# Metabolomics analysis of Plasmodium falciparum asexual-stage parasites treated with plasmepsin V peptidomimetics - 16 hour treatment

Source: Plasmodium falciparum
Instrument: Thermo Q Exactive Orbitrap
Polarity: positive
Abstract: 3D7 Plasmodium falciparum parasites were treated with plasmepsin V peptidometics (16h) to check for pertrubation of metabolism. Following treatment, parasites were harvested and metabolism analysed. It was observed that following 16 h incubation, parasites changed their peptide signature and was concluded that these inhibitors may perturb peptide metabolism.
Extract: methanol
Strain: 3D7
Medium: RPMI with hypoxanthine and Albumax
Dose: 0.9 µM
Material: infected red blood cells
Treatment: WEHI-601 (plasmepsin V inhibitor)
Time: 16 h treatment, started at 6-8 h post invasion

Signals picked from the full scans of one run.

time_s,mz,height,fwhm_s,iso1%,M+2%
749,212.067,9.5e4,9,-,-
749,166.975,6.4e4,7,-,-
749,260.074,5.0e4,11,-,-
749,362.022,4.6e4,8,-,-
750,296.051,6.7e4,7,-,-
750,326.280,4.8e4,14,-,-
751,184.920,4.4e4,17,-,-
752,288.101,1.1e5,15,-,-
752,202.922,9.8e4,17,-,-
752,190.107,5.4e4,10,-,-
752,256.081,5.2e4,17,-,-
752,374.857,5.1e4,7,-,-
753,212.178,5.2e4,6,-,-
755,456.350,7.1e4,15,-,-
755,428.177,6.4e4,7,-,-
755,131.118,5.6e4,7,-,-
756,130.966,8.0e4,18,-,-
756,244.129,4.3e4,8,-,-
756,250.891,4.3e4,11,-,-
756,231.133,3.7e4,9,-,-
757,277.082,2.9e5,12,-,-
757,276.196,8.9e4,9,-,-
757,213.178,7.6e4,5,-,-
757,497.337,5.9e4,14,-,-
758,177.127,1.8e5,173,-,-
758,701.492,1.1e5,16,47,-
758,299.064,9.7e4,10,-,-
758,162.056,8.4e4,14,-,-
758,150.027,8.2e4,12,-,-
758,388.052,7.0e4,10,-,-
758,173.092,6.6e4,17,-,-
759,162.076,8.2e4,10,-,-
759,153.075,8.2e4,5,-,-
759,366.070,7.2e4,13,-,-
759,212.176,6.6e4,13,-,-
759,235.128,4.8e4,11,-,-
759,679.570,3.7e4,18,-,-
760,175.057,1.7e5,16,-,-
760,212.128,8.2e4,11,-,-
760,383.217,7.9e4,21,-,-
760,247.057,6.0e4,9,-,-
760,177.091,5.6e4,15,-,-
761,248.027,3.6e5,19,-,-
761,332.009,8.7e4,9,-,-
761,236.112,7.7e4,14,-,-
761,342.264,7.0e4,11,-,-
761,394.009,6.3e4,21,-,-
762,163.110,1.4e5,16,-,-
762,474.103,1.3e5,15,-,-
762,100.112,1.1e5,28,-,-
762,112.087,6.2e4,6,-,-
762,513.125,5.6e4,7,-,-
762,356.090,5.0e4,17,-,-
762,130.086,5.0e4,14,-,-
762,130.159,4.8e4,6,-,-
764,192.086,1.7e5,13,-,-
764,437.132,1.0e5,15,-,-
764,162.061,7.0e4,13,-,-
764,632.155,6.6e4,11,-,-
764,816.701,6.4e4,31,-,-
764,332.257,6.0e4,17,-,-
764,277.731,5.0e4,7,-,-
765,282.002,6.3e4,16,-,-
765,257.066,5.8e4,9,-,-
765,146.081,5.8e4,7,-,-
766,429.100,1.6e5,12,26,-
767,162.090,1.7e5,5,-,-
767,191.102,8.7e4,12,-,-
767,340.191,7.4e4,14,-,-
767,415.151,5.5e4,6,-,-
767,227.138,4.3e4,14,-,-
767,215.052,4.3e4,14,-,-
768,278.116,2.9e5,14,19,-
768,393.168,2.2e5,13,-,-
768,123.044,1.7e5,14,-,-
768,413.791,1.4e5,4,-,-
768,147.044,1.2e5,15,-,-
768,212.122,7.5e4,27,-,-
768,407.117,6.9e4,10,-,-
768,513.082,6.7e4,8,-,-
768,340.314,6.6e4,12,-,-
768,201.123,5.8e4,7,-,-
769,363.155,4.1e5,10,19,-
769,242.019,1.3e5,14,-,-
769,248.112,1.0e5,14,-,-
769,300.203,9.4e4,9,-,-
769,251.164,8.6e4,5,-,-
769,452.359,7.0e4,9,-,-
769,362.144,6.6e4,7,-,-
769,225.034,6.5e4,12,-,-
770,104.070,2.0e5,91,-,-
770,117.054,1.4e5,14,-,-
770,210.097,1.0e5,9,-,-
770,433.167,6.4e4,9,-,-
770,193.071,5.6e4,6,-,-
770,445.071,4.9e4,7,-,-
771,119.049,8.0e4,17,-,-
771,183.102,4.7e4,15,-,-
771,260.020,4.5e4,14,-,-
772,226.180,5.8e4,25,-,-
773,137.079,6.7e4,14,-,-
773,88.076,5.9e4,11,-,-
773,177.091,5.3e4,7,-,-
773,152.118,4.5e4,6,-,-
773,212.011,4.2e4,38,-,-
774,260.149,1.9e5,15,-,-
774,318.129,1.3e5,13,-,-
774,264.000,1.0e5,15,-,-
774,178.107,9.0e4,11,-,-
774,370.091,9.0e4,11,-,-
775,261.054,3.9e4,11,-,-
776,302.565,6.9e4,11,54,-
776,227.151,5.1e4,9,-,-
776,139.018,4.6e4,5,-,-
776,268.892,3.8e4,12,-,-
777,277.089,7.7e4,15,-,-
777,221.114,5.5e4,13,-,-
777,156.102,5.0e4,16,-,-
777,596.215,4.5e4,8,-,-
778,385.129,4.0e5,18,17,-
778,175.119,7.2e4,69,-,-
778,250.891,5.0e4,12,-,-
778,203.103,5.0e4,11,-,-
778,181.070,4.8e4,14,-,-
779,212.174,4.5e4,17,-,-
780,212.127,7.9e4,6,-,-
780,236.180,4.6e4,23,-,-
782,238.092,5.4e4,12,-,-
782,246.108,4.6e4,14,-,-
782,259.165,3.7e4,15,-,-
783,175.107,1.8e5,17,-,-
783,212.058,1.2e5,12,-,-
783,261.108,7.8e4,13,-,-
783,129.102,3.5e4,18,-,-
784,340.188,8.5e4,5,-,-
784,196.081,6.3e4,16,-,-
784,218.895,4.9e4,21,-,-
784,190.107,3.7e4,20,-,-
785,246.133,5.1e4,7,-,-
785,241.154,3.9e4,6,-,-
786,290.134,1.2e5,12,-,-
786,99.044,8.8e4,14,-,-
786,204.087,8.7e4,16,-,-
786,336.066,8.1e4,14,-,-
786,340.293,6.4e4,11,-,-
786,178.071,6.0e4,14,-,-
786,146.165,5.4e4,22,-,-
786,294.206,4.8e4,44,-,-
786,633.192,3.6e4,8,-,-
786,203.139,3.6e4,15,-,-
787,314.084,3.8e5,15,15,-
787,222.097,1.1e5,17,-,-
787,176.092,5.1e4,16,-,-
787,429.207,4.6e4,11,-,-
787,293.106,4.5e4,13,-,-
788,352.039,1.2e5,10,-,-
788,97.991,5.3e4,13,-,-
788,188.035,4.5e4,4,-,-
788,241.008,4.0e4,11,-,-
788,284.867,3.8e4,9,-,-
789,309.129,9.0e4,13,-,-
789,374.021,4.8e4,8,-,-
790,330.058,3.7e5,14,16,5
790,292.102,3.5e5,15,-,-
790,401.176,2.2e5,15,20,-
790,224.113,1.3e5,14,-,-
790,366.135,1.1e5,28,-,-
790,453.277,6.7e4,36,-,-
790,229.093,6.2e4,12,-,-
790,199.169,5.6e4,17,-,-
790,368.014,5.1e4,11,-,-
790,272.032,5.0e4,17,-,-
790,241.129,4.7e4,10,-,-
790,265.103,3.5e4,9,-,-
791,267.049,1.2e5,15,-,-
791,212.112,1.2e5,25,-,-
791,204.009,1.2e5,16,-,-
791,184.920,9.6e4,20,-,-
791,262.085,7.7e4,17,-,-
791,354.096,6.0e4,14,-,-
791,289.048,3.8e4,15,-,-
792,144.927,2.9e5,31,-,-
792,266.865,6.8e4,18,-,-
792,392.287,6.1e4,36,-,-
792,300.840,4.0e4,14,-,-
793,189.123,1.6e5,17,-,-
793,412.795,4.8e4,4,-,-
794,270.119,4.4e4,11,-,-
795,94.929,7.6e4,9,-,-
795,178.903,5.7e4,11,-,-
795,280.091,3.6e4,12,-,-
796,233.042,6.7e4,7,-,-
796,312.217,3.6e4,20,-,-
797,127.039,6.3e4,14,-,-
797,162.899,5.7e4,7,-,-
798,332.258,4.8e4,15,-,-
800,145.049,1.3e5,14,-,-
800,200.894,1.1e5,22,-,-
800,246.181,8.4e4,17,-,-
800,217.070,7.8e4,8,-,-
800,195.065,5.3e4,21,-,-
800,162.076,4.9e4,10,-,-
800,185.044,4.6e4,13,-,-
800,85.028,4.4e4,15,-,-
800,104.107,4.1e4,10,-,-
800,300.040,3.7e4,9,-,-
801,167.034,2.2e5,54,-,-
801,255.107,1.5e5,15,-,-
801,282.839,7.8e4,14,-,-
801,327.008,7.3e4,16,-,-
801,234.096,4.6e4,11,-,-
801,239.127,4.5e4,36,-,-
801,335.064,4.3e4,14,-,-
802,272.134,3.4e5,13,-,-
802,216.868,8.7e4,17,-,-
802,247.092,8.4e4,16,-,-
802,351.158,8.0e4,16,-,-
802,234.869,4.4e4,15,-,-
802,787.665,4.1e4,9,-,-
802,429.989,3.8e4,9,-,-
803,408.008,9.3e4,13,-,-
803,255.026,4.8e4,7,-,-
803,300.165,4.4e4,8,-,-
803,183.065,4.3e4,7,-,-
803,285.048,4.0e4,4,-,-
804,160.901,3.6e5,23,-,-
804,277.089,1.2e5,16,-,-
804,227.199,6.0e4,15,-,-
804,212.177,4.5e4,12,-,-
804,445.963,4.5e4,11,-,-
805,423.981,7.6e4,10,-,-
805,462.849,5.1e4,7,-,-
805,247.128,4.9e4,16,-,-
805,194.877,4.7e4,19,-,-
805,343.233,4.6e4,6,-,-
805,163.133,4.3e4,9,-,-
805,340.314,4.3e4,7,-,-
805,808.032,4.2e4,6,-,-
805,453.449,3.9e4,8,-,-
806,559.157,3.5e5,13,27,-
806,252.047,2.0e5,39,-,-
806,239.139,1.0e5,14,-,-
806,178.873,8.8e4,11,-,-
806,215.043,4.8e4,5,-,-
806,163.075,4.7e4,5,-,-
806,298.813,4.3e4,16,-,-
806,333.146,4.3e4,8,-,-
807,386.025,2.1e5,16,-,-
807,94.929,1.4e5,20,-,-
807,100.112,1.1e5,46,-,-
807,207.086,6.3e4,5,-,-
807,138.919,6.2e4,5,-,-
807,426.047,5.7e4,8,-,-
807,196.133,4.8e4,7,-,-
807,288.006,4.6e4,11,-,-
807,227.213,3.8e4,14,-,-
807,462.275,3.7e4,6,-,-
808,263.052,2.1e5,13,-,-
808,242.123,8.6e4,13,-,-
808,284.222,6.6e4,8,-,-
808,247.079,4.7e4,6,-,-
809,176.875,2.3e5,29,-,-
809,708.078,7.5e4,7,-,-
810,370.048,1.6e5,27,-,-
810,212.062,1.2e5,15,-,-
811,358.046,3.2e5,12,9,-
811,461.271,1.3e5,12,-,-
811,360.223,1.2e5,11,-,-
811,236.080,1.0e5,8,-,-
811,824.008,8.7e4,15,-,-
811,170.058,6.3e4,5,-,-
811,332.146,5.4e4,10,-,-
812,320.090,2.9e5,15,-,-
812,209.069,1.6e5,13,-,-
812,212.116,1.6e5,31,-,-
812,732.038,1.5e5,12,39,-
812,337.997,1.3e5,9,-,-
812,247.140,1.3e5,13,-,-
812,215.094,9.8e4,32,-,-
812,1025.637,7.0e4,10,-,-
812,923.963,5.7e4,9,-,-
813,136.062,2.3e5,18,-,-
813,713.061,1.3e5,10,80,-
813,1014.645,9.1e4,9,-,-
813,300.204,8.9e4,9,-,-
813,233.113,6.7e4,9,-,-
813,365.083,6.0e4,10,-,-
813,782.519,5.9e4,6,-,-
813,168.069,5.6e4,8,-,-
813,1045.117,5.1e4,7,-,-
814,686.097,4.0e5,15,29,-
814,724.052,2.7e5,15,31,-
814,705.073,1.1e5,10,-,-
814,1052.600,6.8e4,9,-,-
815,721.048,2.0e5,11,45,-
815,683.092,1.7e5,9,53,-
815,212.112,1.4e5,17,-,-
815,694.083,1.4e5,7,54,-
815,585.166,1.2e5,10,-,-
815,839.981,9.9e4,9,61,-
815,740.528,9.6e4,5,57,-
815,790.005,6.3e4,9,-,-
815,326.280,5.1e4,8,-,-
815,679.570,3.6e4,8,-,-
816,187.107,2.1e5,12,-,-
816,732.540,1.2e5,5,-,-
816,782.015,9.1e4,10,-,-
816,188.128,8.9e4,6,-,-
816,1015.148,7.6e4,9,-,-
816,342.265,7.1e4,11,-,-
816,814.685,6.3e4,25,-,-
816,791.004,6.2e4,5,-,-
816,88.075,6.0e4,16,-,-
816,97.025,4.7e4,16,-,-
817,428.035,3.7e5,13,14,-
817,166.050,3.0e5,48,-,-
817,214.118,3.0e5,12,-,-
817,104.070,1.9e5,26,-,-
817,97.029,1.4e5,13,-,-
817,114.091,9.2e4,18,-,-
817,675.104,8.4e4,10,-,-
817,148.039,8.0e4,9,-,-
817,204.006,7.7e4,5,-,-
817,244.092,7.3e4,20,-,-
817,136.057,5.2e4,20,-,-
817,682.516,4.3e4,19,-,-
817,704.072,1.3e5,11,-,-
817,375.199,6.8e4,6,-,-
818,205.118,8.9e4,10,-,-
818,702.570,7.8e4,12,-,-
819,366.133,9.3e4,11,-,-
820,252.144,1.4e5,12,-,-
820,547.211,8.6e4,12,-,-
820,241.129,8.3e4,10,-,-
820,349.766,8.0e4,10,-,-
820,797.983,6.6e4,6,-,-
820,212.015,5.9e4,26,-,-
820,272.977,3.6e4,9,-,-
821,221.064,1.3e5,9,-,-
821,212.078,1.1e5,22,-,-
821,112.087,7.9e4,4,-,-
821,491.299,7.3e4,9,-,-
821,816.700,7.2e4,14,-,-
821,173.081,6.4e4,18,-,-
821,221.128,5.0e4,10,-,-
821,249.205,4.0e4,28,-,-
822,472.377,8.5e4,8,-,-
822,338.182,7.9e4,10,-,-
822,128.070,6.6e4,9,-,-
823,284.079,1.1e5,16,-,-
823,349.117,8.7e4,34,-,-
823,813.958,8.7e4,10,-,-
823,183.064,7.6e4,8,-,-
823,199.169,7.0e4,10,-,-
823,212.175,5.6e4,13,-,-
824,228.144,3.9e5,10,-,-
824,309.129,3.6e5,11,9,-
824,235.021,2.5e5,14,-,-
824,296.065,1.8e5,10,-,-
824,179.055,1.6e5,10,-,-
824,340.225,1.1e5,30,-,-
824,251.164,1.0e5,10,-,-
824,183.103,9.1e4,15,-,-
824,231.145,8.2e4,13,-,-
824,219.047,5.2e4,14,-,-
825,475.324,6.3e4,15,-,-
825,327.007,5.7e4,6,-,-
825,243.118,5.1e4,7,-,-
826,332.091,2.2e5,34,-,-
826,111.044,2.0e5,17,-,-
826,192.138,1.3e5,171,-,-
826,99.044,1.2e5,16,-,-
826,285.241,6.5e4,11,-,-
826,840.638,6.4e4,4,-,-
826,227.198,6.0e4,7,-,-
826,393.311,5.4e4,9,-,-
827,260.114,2.1e5,16,-,-
827,819.708,6.5e4,12,-,-
827,203.048,6.0e4,12,-,-
827,87.044,5.6e4,16,-,-
827,800.775,5.4e4,5,-,-
828,212.061,8.3e4,12,-,-
828,183.058,6.4e4,10,-,-
828,340.190,6.3e4,18,-,-
828,258.064,5.5e4,8,-,-
829,263.073,1.4e5,11,-,-
829,838.640,5.0e4,9,-,-
829,352.116,4.6e4,12,-,-
830,183.069,8.4e4,12,-,-
830,100.112,7.9e4,7,-,-
830,104.107,6.5e4,15,-,-
830,792.786,5.1e4,9,-,-
831,336.086,8.5e4,10,-,-
832,230.113,3.7e5,18,-,-
832,174.087,2.7e5,23,-,-
832,302.898,5.7e4,11,-,-
833,474.122,1.8e5,13,-,-
834,362.075,4.2e5,12,11,-
834,112.050,3.7e5,13,-,-
834,511.075,7.6e4,14,-,-
